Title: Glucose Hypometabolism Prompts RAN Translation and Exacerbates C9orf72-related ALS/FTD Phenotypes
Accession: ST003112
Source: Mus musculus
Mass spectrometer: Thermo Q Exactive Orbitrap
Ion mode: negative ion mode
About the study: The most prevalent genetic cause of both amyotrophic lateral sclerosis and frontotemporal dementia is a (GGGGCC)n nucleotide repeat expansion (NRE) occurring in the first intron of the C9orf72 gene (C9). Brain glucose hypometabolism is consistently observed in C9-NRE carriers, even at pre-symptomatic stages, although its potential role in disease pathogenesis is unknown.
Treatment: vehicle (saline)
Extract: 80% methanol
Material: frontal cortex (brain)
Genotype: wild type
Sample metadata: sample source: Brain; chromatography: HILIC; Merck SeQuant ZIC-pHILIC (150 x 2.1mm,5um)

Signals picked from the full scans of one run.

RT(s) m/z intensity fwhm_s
174 138.020 3.1e5 12
174 195.030 5.8e4 8
174 189.113 5.4e4 8
174 170.082 4.2e4 11
174 201.149 3.7e4 5
174 168.103 3.3e4 7
174 371.243 3.3e4 7
174 243.171 2.9e4 4
174 199.097 2.7e4 58
174 211.097 2.3e4 28
175 171.102 1.8e5 12
175 129.092 1.2e5 8
175 321.094 7.3e4 7
175 187.097 6.0e4 27
175 144.992 4.2e4 8
175 213.113 3.6e4 8
175 183.102 2.9e4 8
175 167.119 2.4e4 7
175 229.108 2.4e4 8
177 145.087 1.2e5 12
177 369.228 1.0e5 8
177 228.160 5.2e4 8
177 242.013 4.2e4 9
178 241.073 5.5e4 19
183 286.974 2.2e4 77
185 241.084 2.6e4 17
185 119.030 2.6e4 36
186 148.040 3.6e4 21
188 185.028 1.4e5 19
188 207.012 5.8e4 18
190 155.071 7.8e4 21
192 199.061 7.3e4 18
192 356.103 3.9e4 32
192 153.103 2.5e4 21
193 246.981 5.4e4 109
193 135.031 4.6e4 126
194 211.010 1.0e5 13
195 113.016 3.3e5 6
195 113.150 4.3e4 12
195 305.023 2.9e4 24
197 127.004 4.7e4 20
197 128.031 3.4e4 12
197 183.066 2.3e4 26
198 112.978 1.5e5 21
198 193.108 2.3e4 29
199 112.979 3.0e5 15
199 195.992 2.4e4 5
201 125.900 4.3e4 31
201 234.981 3.8e4 14
201 196.968 2.9e4 13
202 152.978 1.1e5 15
202 170.944 3.9e4 9
202 101.002 3.9e4 8
202 300.953 2.8e4 6
203 165.055 4.5e4 33
203 118.969 3.9e4 65
204 182.046 2.1e5 24
204 213.964 1.0e5 15
204 285.031 6.1e4 14
204 201.918 3.8e4 7
204 264.934 3.7e4 9
204 126.056 3.1e4 6
204 288.953 2.8e4 6
205 172.991 3.3e5 13
205 197.963 7.6e4 13
207 112.993 1.4e5 16
207 127.004 4.5e4 17
207 210.962 3.2e4 10
208 105.019 9.1e4 143
208 122.022 6.1e4 24
208 132.868 5.6e4 16
208 125.900 4.1e4 9
208 132.982 2.9e4 79
209 115.051 2.8e4 9
209 326.111 2.4e4 5
209 80.012 2.3e4 29
210 119.038 3.5e4 58
210 355.076 2.5e4 19
212 271.057 4.3e4 21
212 242.966 2.4e4 101
212 111.045 2.2e4 74
213 354.105 8.4e4 25
213 128.040 3.8e4 10
213 193.050 2.4e4 53
214 287.002 1.1e5 19
214 113.151 3.6e4 10
215 94.980 2.5e5 218
215 224.894 4.8e4 15
215 339.927 2.6e4 5
215 119.030 2.5e4 9
217 160.897 1.9e5 15
217 120.901 1.3e5 15
217 181.062 9.0e4 16
218 116.907 3.6e5 13
218 118.904 3.5e5 14
218 162.894 1.8e5 14
218 164.891 6.6e4 14
218 222.897 4.9e4 15
218 304.078 3.5e4 19
218 112.821 2.9e4 9
